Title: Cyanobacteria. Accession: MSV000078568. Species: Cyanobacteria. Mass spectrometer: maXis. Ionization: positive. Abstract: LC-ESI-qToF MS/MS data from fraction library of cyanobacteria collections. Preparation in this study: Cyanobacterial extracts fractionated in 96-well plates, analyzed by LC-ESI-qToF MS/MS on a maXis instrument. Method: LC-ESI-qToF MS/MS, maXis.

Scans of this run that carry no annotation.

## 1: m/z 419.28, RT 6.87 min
419.50:1 419.43:1 419.28:100 419.18:18 417.26:1 393.27:1 386.22:1 350.89:1 339.22:1 338.96:1 333.16:1 298.21:1 293.13:1 292.12:1 280.19:1 171.06:1 146.11:1 112.05:1

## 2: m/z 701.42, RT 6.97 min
701.41:100 698.44:6 670.39:19 669.38:19 639.36:8 637.34:7 477.27:8 430.91:8 366.19:6 299.13:6 273.12:11 259.10:8 249.11:6 226.95:6 214.10:6 207.07:6 191.09:6 155.04:15

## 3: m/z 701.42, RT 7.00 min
701.41:100 671.40:3 670.39:7 669.39:15 651.37:3 639.37:4 555.37:3 554.36:4 477.27:5 366.19:7 301.15:3 289.15:4 288.14:3 273.12:8 260.11:3 259.11:4 207.07:3 155.04:3

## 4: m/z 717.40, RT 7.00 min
717.39:100 715.42:7 714.20:5 687.77:5 638.40:5 607.21:7 604.32:6 603.25:5 484.85:5 467.34:5 426.79:6 397.18:5 339.16:5 237.12:5 194.07:5 193.05:5 184.07:6 169.06:8

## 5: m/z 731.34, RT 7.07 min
731.30:10 653.38:14 652.38:28 651.37:100 634.37:10 633.36:10 622.80:11 518.32:11 470.26:8 392.86:9 339.23:9 315.16:9 300.14:9 267.90:8 237.42:10 186.11:9 155.04:11 142.93:8

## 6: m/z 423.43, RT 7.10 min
423.43:100 421.26:9 420.19:8 419.27:13 413.82:8 375.90:8 363.88:8 316.20:8 288.92:24 279.28:10 254.95:9 229.08:8 220.93:10 187.15:8 162.97:8 158.97:9 141.15:8 140.14:12

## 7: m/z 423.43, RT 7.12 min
423.57:8 423.43:100 423.31:14 423.27:12 421.41:9 421.29:15 416.07:9 395.77:8 348.16:7 313.21:7 290.90:8 288.92:10 275.12:9 247.20:7 226.95:9 220.93:10 162.10:7 140.14:13

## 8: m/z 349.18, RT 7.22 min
349.30:6 349.23:4 349.18:100 347.25:5 328.04:6 321.06:5 312.88:7 306.14:6 288.93:5 283.87:5 281.62:6 270.32:9 236.12:6 233.07:6 231.07:7 230.94:4 174.90:5 147.08:4

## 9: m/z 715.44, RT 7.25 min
715.43:100 685.41:10 684.40:7 683.40:21 653.40:4 651.38:8 604.24:3 568.38:4 461.28:6 419.26:4 366.19:4 365.18:6 288.14:4 273.12:6 259.10:3 207.07:5 168.05:4 155.04:9

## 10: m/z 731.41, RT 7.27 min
731.40:100 727.86:3 704.38:4 683.40:4 679.43:4 671.96:4 582.71:3 536.78:4 469.36:4 385.21:4 350.18:4 349.17:12 274.12:4 227.18:4 226.10:3 218.12:4 184.07:4 135.00:4

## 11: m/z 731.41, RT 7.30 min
731.40:100 729.44:20 702.44:6 673.36:7 648.68:6 604.91:7 514.87:7 443.11:5 412.24:6 405.16:13 349.18:16 313.17:6 309.61:6 302.16:6 229.10:6 200.14:6 184.07:6 125.05:5

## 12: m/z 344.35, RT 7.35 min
344.35:100 342.37:5 342.27:3 341.27:3 326.34:3 277.18:3 277.12:3 267.19:19 265.23:4 263.91:3 236.13:4 204.89:3 199.14:3 149.14:3 145.08:3 135.05:3 119.08:3 113.13:4
